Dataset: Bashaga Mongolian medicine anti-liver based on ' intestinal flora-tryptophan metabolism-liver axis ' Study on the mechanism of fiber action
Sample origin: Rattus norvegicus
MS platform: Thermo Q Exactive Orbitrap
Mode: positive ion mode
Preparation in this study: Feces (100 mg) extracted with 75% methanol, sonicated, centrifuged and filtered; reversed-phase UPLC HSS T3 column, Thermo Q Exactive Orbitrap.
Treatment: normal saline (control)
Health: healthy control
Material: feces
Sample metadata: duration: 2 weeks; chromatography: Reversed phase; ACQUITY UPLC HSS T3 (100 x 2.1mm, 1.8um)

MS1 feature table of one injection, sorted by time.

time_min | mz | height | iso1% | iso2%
2.67 | 254.1503 | 2.6e5 | - | -
2.67 | 142.1230 | 2.2e5 | - | -
2.71 | 279.1345 | 1.7e6 | - | -
2.71 | 243.1344 | 1.6e6 | - | -
2.71 | 208.1337 | 1.6e6 | - | -
2.71 | 149.0601 | 1.5e6 | - | -
2.71 | 111.9689 | 1.3e6 | - | -
2.71 | 103.0549 | 1.2e6 | - | -
2.71 | 343.1870 | 1.1e6 | - | -
2.71 | 131.0496 | 1.1e6 | - | -
2.71 | 329.1824 | 9.6e5 | - | -
2.71 | 253.1188 | 9.3e5 | - | -
2.71 | 276.1347 | 8.5e5 | - | -
2.71 | 360.2135 | 8.5e5 | - | -
2.71 | 200.0922 | 8.4e5 | - | -
2.71 | 259.1657 | 7.5e5 | - | -
2.71 | 110.5223 | 7.4e5 | - | -
2.71 | 172.9568 | 6.9e5 | - | -
2.71 | 272.1610 | 6.7e5 | - | -
2.71 | 126.9724 | 6.7e5 | - | -
2.71 | 228.1235 | 6.2e5 | - | -
2.71 | 312.1921 | 6.0e5 | - | -
2.71 | 350.1716 | 6.0e5 | - | -
2.71 | 206.1180 | 5.8e5 | - | -
2.71 | 214.1079 | 5.3e5 | - | -
2.71 | 323.1606 | 5.3e5 | - | -
2.71 | 355.1506 | 5.3e5 | - | -
2.71 | 341.1823 | 5.0e5 | - | -
2.71 | 180.0660 | 5.0e5 | - | -
2.71 | 265.1188 | 4.8e5 | - | -
2.71 | 343.1981 | 4.8e5 | - | -
2.71 | 213.1602 | 4.8e5 | - | -
2.71 | 333.1771 | 4.7e5 | - | -
2.71 | 221.0924 | 4.6e5 | - | -
2.71 | 285.1562 | 4.6e5 | - | -
2.71 | 164.1075 | 4.2e5 | - | -
2.71 | 273.1086 | 4.2e5 | - | -
2.71 | 358.1980 | 4.1e5 | - | -
2.71 | 371.1931 | 3.8e5 | - | -
2.71 | 208.0972 | 3.8e5 | - | -
2.71 | 344.1818 | 3.8e5 | - | -
2.71 | 260.1134 | 3.7e5 | - | -
2.71 | 154.9673 | 3.7e5 | - | -
2.71 | 213.0874 | 3.6e5 | - | -
2.71 | 258.1341 | 3.5e5 | - | -
2.71 | 235.1081 | 3.4e5 | - | -
2.71 | 326.1714 | 3.2e5 | - | -
2.71 | 139.0757 | 3.0e5 | - | -
2.71 | 293.1136 | 3.0e5 | - | -
2.71 | 294.1343 | 3.0e5 | - | -
2.71 | 138.4803 | 2.5e5 | - | -
2.71 | 307.1294 | 2.2e5 | - | -
2.74 | 260.1610 | 1.7e6 | - | -
2.74 | 255.1344 | 1.7e6 | - | -
2.74 | 202.1078 | 1.3e6 | - | -
2.74 | 511.2926 | 1.1e6 | - | -
2.74 | 219.1133 | 8.9e5 | - | -
2.74 | 184.0973 | 8.9e5 | - | -
2.74 | 242.1502 | 8.8e5 | - | -
2.74 | 148.1124 | 8.6e5 | - | -
2.74 | 199.1446 | 8.4e5 | - | -
2.74 | 355.1981 | 8.3e5 | - | -
2.74 | 338.1714 | 8.2e5 | - | -
2.74 | 244.1008 | 5.9e5 | - | -
2.74 | 267.1708 | 5.4e5 | - | -
2.74 | 301.1763 | 5.1e5 | - | -
2.74 | 348.1561 | 4.4e5 | - | -
2.74 | 315.1920 | 3.5e5 | - | -
2.74 | 318.1457 | 3.4e5 | - | -
2.74 | 331.1980 | 3.3e5 | - | -
2.74 | 274.1656 | 2.6e5 | - | -
2.74 | 308.1610 | 2.5e5 | - | -
2.74 | 178.0867 | 2.5e5 | - | -
2.74 | 396.2134 | 2.4e5 | - | -
2.78 | 154.0503 | 8.9e5 | - | -
2.78 | 389.2038 | 8.1e5 | - | -
2.78 | 299.1719 | 7.5e5 | - | -
2.78 | 218.0929 | 7.3e5 | - | -
2.78 | 125.9646 | 5.9e5 | - | -
2.78 | 362.2079 | 5.8e5 | - | -
2.78 | 255.1707 | 3.9e5 | - | -
2.78 | 295.2022 | 3.7e5 | - | -
2.78 | 307.1658 | 3.7e5 | - | -
2.78 | 371.1455 | 2.3e5 | - | -
2.81 | 206.0453 | 1.7e6 | - | -
2.81 | 116.0712 | 1.2e6 | - | -
2.81 | 339.1921 | 8.3e5 | - | -
2.81 | 290.1715 | 7.7e5 | - | -
2.81 | 174.1493 | 7.0e5 | - | -
2.81 | 293.1500 | 5.3e5 | - | -
2.81 | 140.0709 | 5.0e5 | - | -
2.81 | 280.1549 | 4.7e5 | - | -
2.81 | 180.9901 | 4.5e5 | - | -
2.81 | 340.1871 | 4.2e5 | - | -
2.81 | 156.1023 | 4.1e5 | - | -
2.81 | 222.1493 | 3.7e5 | - | -
2.81 | 284.1498 | 3.6e5 | - | -
2.81 | 112.9674 | 3.5e5 | - | -
2.81 | 230.1506 | 3.4e5 | - | -
2.81 | 250.2017 | 3.3e5 | - | -
2.81 | 183.0768 | 3.0e5 | - | -
2.81 | 204.1600 | 2.9e5 | - | -
2.81 | 174.9539 | 2.5e5 | - | -
2.81 | 368.1824 | 1.7e5 | - | -
2.85 | 324.2175 | 1.6e6 | - | -
2.85 | 237.1238 | 1.6e6 | - | -
2.85 | 319.1519 | 1.6e6 | - | -
2.85 | 254.1027 | 1.5e6 | - | -
2.85 | 304.1872 | 1.3e6 | - | -
2.85 | 314.2078 | 1.2e6 | - | -
2.85 | 110.5223 | 8.3e5 | - | -
2.85 | 287.0702 | 6.8e5 | - | -
2.85 | 172.0972 | 6.3e5 | - | -
2.85 | 357.2137 | 5.7e5 | - | -
2.85 | 327.1919 | 5.1e5 | - | -
2.85 | 264.1599 | 5.0e5 | - | -
2.85 | 274.1766 | 4.9e5 | - | -
2.85 | 330.2028 | 4.8e5 | - | -
2.85 | 200.0558 | 4.6e5 | - | -
2.85 | 222.1128 | 4.3e5 | - | -
2.85 | 291.1342 | 4.2e5 | - | -
2.85 | 324.1558 | 3.5e5 | - | -
2.85 | 294.1453 | 3.5e5 | - | -
2.85 | 167.9989 | 3.2e5 | - | -
2.85 | 296.1502 | 3.2e5 | - | -
2.85 | 339.1557 | 3.1e5 | - | -
2.85 | 277.1554 | 3.0e5 | - | -
2.85 | 363.1923 | 2.9e5 | - | -
2.85 | 252.1599 | 2.9e5 | - | -
2.85 | 296.1974 | 2.7e5 | - | -
2.85 | 192.1023 | 2.5e5 | - | -
2.85 | 443.2752 | 2.4e5 | - | -
2.85 | 166.9835 | 2.2e5 | - | -
2.85 | 364.1872 | 2.1e5 | - | -
2.85 | 236.0921 | 2.0e5 | - | -
2.85 | 367.1505 | 2.0e5 | - | -
2.85 | 365.1715 | 2.0e5 | - | -
2.85 | 227.1759 | 1.9e5 | - | -
2.85 | 384.2135 | 1.8e5 | - | -
2.88 | 158.0275 | 1.4e6 | - | -
2.88 | 230.0486 | 1.2e6 | - | -
2.88 | 245.1613 | 1.1e6 | - | -
2.88 | 305.1711 | 7.0e5 | - | -
2.88 | 150.0554 | 6.5e5 | - | -
2.88 | 313.1400 | 6.3e5 | - | -
2.88 | 249.1237 | 6.3e5 | - | -
2.88 | 285.1814 | 6.2e5 | - | -
2.88 | 328.1870 | 6.0e5 | - | -
2.88 | 235.1445 | 5.7e5 | - | -
2.88 | 305.1500 | 5.3e5 | - | -
2.88 | 277.1189 | 4.9e5 | - | -
2.88 | 288.1811 | 4.8e5 | - | -
2.88 | 183.1020 | 4.4e5 | - | -
2.88 | 351.1921 | 3.9e5 | - | -
2.88 | 170.0605 | 3.3e5 | - | -
2.88 | 132.0811 | 2.5e5 | - | -
2.88 | 348.1927 | 1.8e5 | - | -
2.92 | 198.1130 | 1.5e6 | - | -
2.92 | 248.1498 | 1.4e6 | - | -
2.92 | 335.1608 | 1.4e6 | - | -
2.92 | 328.2236 | 8.2e5 | - | -
2.92 | 130.0656 | 5.8e5 | - | -
2.92 | 337.1403 | 3.9e5 | - | -
2.92 | 197.0926 | 3.1e5 | - | -
2.92 | 303.1349 | 2.9e5 | - | -
2.92 | 296.1862 | 2.4e5 | - | -
2.92 | 191.1184 | 2.2e5 | - | -
2.96 | 190.1344 | 1.4e6 | - | -
2.96 | 223.1082 | 1.2e6 | - | -
2.96 | 134.0969 | 9.9e5 | - | -
2.96 | 288.1923 | 9.8e5 | - | -
2.96 | 321.1814 | 7.7e5 | - | -
2.96 | 199.9758 | 7.2e5 | - | -
2.96 | 318.2029 | 7.1e5 | - | -
2.96 | 273.1813 | 6.7e5 | - | -
2.96 | 321.1449 | 4.7e5 | - | -
2.96 | 345.2140 | 4.4e5 | - | -
2.96 | 269.1137 | 3.8e5 | - | -
2.96 | 280.0822 | 3.7e5 | - | -
2.96 | 259.1446 | 3.4e5 | - | -
2.96 | 225.1602 | 3.3e5 | - | -
2.96 | 340.2124 | 2.8e5 | - | -
2.96 | 209.0926 | 2.1e5 | - | -
2.96 | 287.1396 | 2.0e5 | - | -
2.99 | 171.9933 | 1.3e6 | - | -
2.99 | 249.1601 | 1.0e6 | - | -
2.99 | 109.0230 | 1.0e6 | - | -
2.99 | 216.1235 | 8.1e5 | - | -
2.99 | 266.1755 | 6.3e5 | - | -
2.99 | 382.1978 | 3.6e5 | - | -
2.99 | 193.1591 | 3.4e5 | - | -
2.99 | 151.0757 | 3.0e5 | - | -
3.03 | 377.1462 | 1.5e6 | - | -
3.03 | 349.1764 | 1.5e6 | - | -
3.03 | 286.1443 | 1.4e6 | - | -
3.03 | 152.9953 | 1.4e6 | - | -
3.03 | 247.1081 | 8.1e5 | - | -
3.03 | 285.1239 | 5.9e5 | - | -
3.03 | 247.1445 | 5.2e5 | - | -
3.06 | 493.2817 | 1.5e6 | - | -
3.06 | 165.0551 | 1.2e6 | - | -
3.06 | 155.9939 | 1.1e6 | - | -
3.06 | 211.1082 | 9.3e5 | - | -
3.06 | 391.1871 | 9.1e5 | - | -
3.06 | 349.0123 | 8.8e5 | - | -
3.06 | 333.1814 | 8.5e5 | - | -
3.06 | 164.0709 | 8.1e5 | - | -
3.06 | 330.2392 | 7.4e5 | - | -
3.06 | 286.1767 | 6.9e5 | - | -
3.06 | 229.0977 | 6.6e5 | - | -
3.06 | 315.1687 | 6.6e5 | - | -
3.06 | 498.2816 | 6.5e5 | - | -
3.06 | 251.1758 | 6.4e5 | - | -
3.06 | 228.1136 | 6.0e5 | - | -
3.06 | 442.2707 | 5.4e5 | - | -
3.06 | 261.1235 | 5.3e5 | - | -
3.06 | 137.0600 | 5.3e5 | - | -
3.06 | 211.1697 | 4.4e5 | - | -
3.06 | 229.1802 | 3.7e5 | - | -
3.06 | 334.1764 | 3.4e5 | - | -
3.06 | 324.1449 | 3.4e5 | - | -
3.06 | 335.1973 | 3.0e5 | - | -
3.06 | 352.1870 | 3.0e5 | - | -
3.06 | 322.1766 | 3.0e5 | - | -
3.06 | 394.1979 | 3.0e5 | - | -
3.06 | 308.1861 | 2.9e5 | - | -
3.06 | 320.1864 | 2.2e5 | - | -
3.06 | 148.1334 | 2.0e5 | - | -
3.10 | 307.9857 | 1.7e6 | - | -
3.10 | 248.1399 | 1.5e6 | - | -
3.10 | 158.0968 | 1.3e6 | - | -
3.10 | 344.0336 | 1.3e6 | - | -
3.10 | 332.2183 | 1.2e6 | - | -
3.10 | 148.0396 | 1.1e6 | - | -
3.10 | 302.2077 | 1.1e6 | - | -
3.10 | 429.2967 | 1.1e6 | 29 | -
3.10 | 214.0866 | 1.1e6 | - | -
3.10 | 161.0476 | 9.8e5 | - | -
3.10 | 373.2451 | 9.3e5 | - | -
3.10 | 461.2285 | 9.2e5 | - | -
3.10 | 359.2294 | 8.3e5 | - | -
3.10 | 262.1191 | 6.9e5 | - | -
3.10 | 173.5397 | 6.8e5 | - | -
3.10 | 343.0255 | 6.4e5 | - | -
3.10 | 323.1969 | 6.0e5 | - | -
3.10 | 268.1660 | 6.0e5 | - | -
3.10 | 342.2027 | 6.0e5 | - | -
3.10 | 313.1629 | 5.9e5 | - | -
3.10 | 355.2233 | 5.7e5 | - | -
3.10 | 211.1444 | 5.7e5 | - | -
3.10 | 212.1284 | 5.6e5 | - | -
3.10 | 116.0500 | 5.4e5 | - | -
3.10 | 283.2017 | 4.8e5 | - | -
3.10 | 181.0863 | 4.2e5 | - | -
3.10 | 136.0396 | 3.8e5 | - | -
3.10 | 289.1552 | 3.7e5 | - | -
3.10 | 311.1968 | 3.6e5 | - | -
3.10 | 301.0857 | 3.6e5 | - | -
3.10 | 171.1132 | 3.1e5 | - | -
3.10 | 163.0756 | 3.0e5 | - | -
3.10 | 241.1069 | 3.0e5 | - | -
3.10 | 164.5342 | 3.0e5 | - | -
3.13 | 322.2017 | 1.7e6 | - | -
3.13 | 130.1635 | 1.5e6 | - | -
3.13 | 222.0765 | 1.3e6 | - | -
3.13 | 207.1384 | 1.0e6 | - | -
3.13 | 316.2235 | 7.8e5 | - | -
3.13 | 316.2125 | 7.1e5 | - | -
3.13 | 375.1921 | 6.2e5 | - | -
3.13 | 155.9909 | 5.6e5 | - | -
3.13 | 161.1329 | 5.3e5 | - | -
3.13 | 289.1188 | 5.0e5 | - | -
3.13 | 381.1910 | 4.8e5 | - | -
3.13 | 195.9939 | 4.7e5 | - | -
3.13 | 202.0866 | 4.4e5 | - | -
3.13 | 261.0857 | 3.8e5 | - | -
3.13 | 362.2082 | 3.7e5 | - | -
3.13 | 243.1590 | 3.7e5 | - | -
3.13 | 347.1970 | 3.6e5 | - | -
3.13 | 299.1279 | 3.6e5 | - | -
3.13 | 273.1601 | 3.6e5 | - | -
3.13 | 366.2029 | 3.4e5 | - | -
3.13 | 236.1649 | 3.0e5 | - | -
3.13 | 363.2170 | 3.0e5 | - | -
3.13 | 261.1601 | 2.3e5 | - | -
3.17 | 520.2814 | 1.7e6 | - | -
3.17 | 165.9833 | 1.6e6 | - | -
3.17 | 232.1911 | 1.6e6 | - | -
3.17 | 110.5223 | 1.3e6 | - | -
3.17 | 393.2134 | 1.2e6 | - | -
3.17 | 225.1488 | 1.2e6 | - | -
3.17 | 274.1077 | 1.0e6 | - | -
3.17 | 315.1230 | 9.9e5 | - | -
3.17 | 178.0502 | 8.8e5 | - | -
3.17 | 344.2549 | 8.3e5 | - | -
3.17 | 297.1127 | 7.9e5 | - | -
3.17 | 336.1920 | 5.4e5 | - | -
3.17 | 380.2183 | 5.0e5 | - | -
3.17 | 252.1679 | 4.9e5 | - | -
3.17 | 308.2223 | 4.4e5 | - | -
3.17 | 189.1278 | 3.5e5 | - | -
3.17 | 191.1434 | 3.2e5 | - | -
3.17 | 160.0760 | 3.1e5 | - | -
3.17 | 338.1966 | 3.0e5 | - | -
3.17 | 234.1493 | 2.6e5 | - | -
3.17 | 108.0235 | 2.1e5 | - | -
3.17 | 176.0710 | 2.1e5 | - | -
3.21 | 243.1231 | 7.9e5 | - | -
3.21 | 283.1159 | 5.0e5 | - | -
3.24 | 253.1802 | 1.8e6 | - | -
3.24 | 177.1278 | 1.3e6 | - | -
3.24 | 230.1755 | 7.8e5 | - | -
3.24 | 173.1329 | 4.2e5 | - | -
3.24 | 318.1817 | 3.6e5 | - | -
3.24 | 433.3281 | 3.0e5 | - | -
3.28 | 411.2859 | 1.8e6 | 25 | -
3.28 | 413.3021 | 1.6e6 | 24 | -
3.28 | 437.1714 | 1.6e6 | - | -
3.28 | 144.1750 | 1.5e6 | - | -
3.28 | 252.1598 | 1.4e6 | - | -
3.28 | 267.1208 | 1.4e6 | - | -
3.28 | 365.2330 | 1.4e6 | 25 | -
3.28 | 466.2920 | 1.4e6 | 21 | -
3.28 | 181.1227 | 1.3e6 | - | -
3.28 | 588.4102 | 1.3e6 | - | -
3.28 | 475.3397 | 1.2e6 | - | -
3.28 | 150.0587 | 1.0e6 | - | -
3.28 | 385.2206 | 1.0e6 | - | -
3.28 | 250.1806 | 9.8e5 | - | -
3.28 | 378.2393 | 9.7e5 | - | -
3.28 | 131.0859 | 9.4e5 | - | -
3.28 | 145.1015 | 9.3e5 | - | -
3.28 | 149.0964 | 9.0e5 | - | -
3.28 | 167.1070 | 8.6e5 | - | -
3.28 | 149.1329 | 7.9e5 | - | -
3.28 | 417.1575 | 6.8e5 | - | -
3.28 | 235.1332 | 6.1e5 | - | -
3.28 | 409.2700 | 5.1e5 | - | -
3.28 | 269.1374 | 4.9e5 | - | -
3.28 | 245.1387 | 4.9e5 | - | -
3.28 | 482.2868 | 4.9e5 | - | -
3.28 | 271.1544 | 4.4e5 | - | -
3.28 | 268.1550 | 3.7e5 | - | -
3.28 | 107.0862 | 3.5e5 | - | -
3.28 | 125.0602 | 3.5e5 | - | -
3.28 | 153.0913 | 3.4e5 | - | -
3.28 | 105.0705 | 2.8e5 | - | -
3.28 | 280.1184 | 2.7e5 | - | -
3.28 | 429.2470 | 2.7e5 | - | -
3.28 | 281.1385 | 2.6e5 | - | -
3.28 | 185.1176 | 2.6e5 | - | -
3.28 | 368.2434 | 2.2e5 | - | -
3.28 | 329.1027 | 1.8e5 | - | -
3.28 | 350.2075 | 1.8e5 | - | -
3.28 | 169.1226 | 1.6e5 | - | -
3.31 | 164.5230 | 1.5e6 | - | -
3.31 | 202.1230 | 1.4e6 | - | -
3.31 | 147.1172 | 1.3e6 | - | -
3.31 | 225.1237 | 1.2e6 | - | -
3.31 | 328.0384 | 6.4e5 | - | -
3.31 | 175.1121 | 5.3e5 | - | -
3.31 | 415.2673 | 3.5e5 | - | -
3.31 | 464.2765 | 2.6e5 | - | -
3.31 | 379.2956 | 2.5e5 | - | -
3.31 | 312.1809 | 2.4e5 | - | -
3.31 | 304.1913 | 2.4e5 | - | -
3.31 | 667.2980 | 2.4e5 | - | -
3.31 | 431.2625 | 2.1e5 | - | -
3.31 | 127.0758 | 1.7e5 | - | -
3.31 | 166.9835 | 1.6e5 | - | -
3.35 | 287.0118 | 1.4e6 | - | -
3.35 | 208.0973 | 1.2e6 | - | -
3.35 | 161.0965 | 9.1e5 | - | -
3.35 | 137.0964 | 8.2e5 | - | -
3.35 | 169.0764 | 7.2e5 | - | -
3.35 | 302.5652 | 5.5e5 | - | -
3.35 | 117.0704 | 5.0e5 | - | -
3.35 | 260.2224 | 4.8e5 | - | -
3.35 | 163.1485 | 4.0e5 | - | -
3.35 | 459.3444 | 3.5e5 | - | -
3.35 | 205.1227 | 3.4e5 | - | -
3.35 | 283.1542 | 3.1e5 | - | -
3.35 | 155.9875 | 1.7e5 | - | -
3.38 | 257.0900 | 1.5e6 | - | -
3.38 | 119.0860 | 1.5e6 | - | -
3.38 | 207.1021 | 1.5e6 | - | -
3.38 | 177.1642 | 1.2e6 | - | -
3.38 | 165.0914 | 1.1e6 | - | -
3.38 | 394.2803 | 1.1e6 | - | -
3.38 | 209.1540 | 1.0e6 | - | -
3.38 | 379.3064 | 8.6e5 | - | -
3.38 | 266.1392 | 8.4e5 | - | -
3.38 | 223.1333 | 8.2e5 | - | -
3.38 | 151.1121 | 7.2e5 | - | -
3.38 | 189.0914 | 5.9e5 | - | -
3.38 | 227.1646 | 5.7e5 | - | -
3.38 | 427.2829 | 5.6e5 | - | -
3.38 | 401.2878 | 5.3e5 | - | -
3.38 | 444.2791 | 4.9e5 | - | -
3.38 | 166.9911 | 4.8e5 | - | -
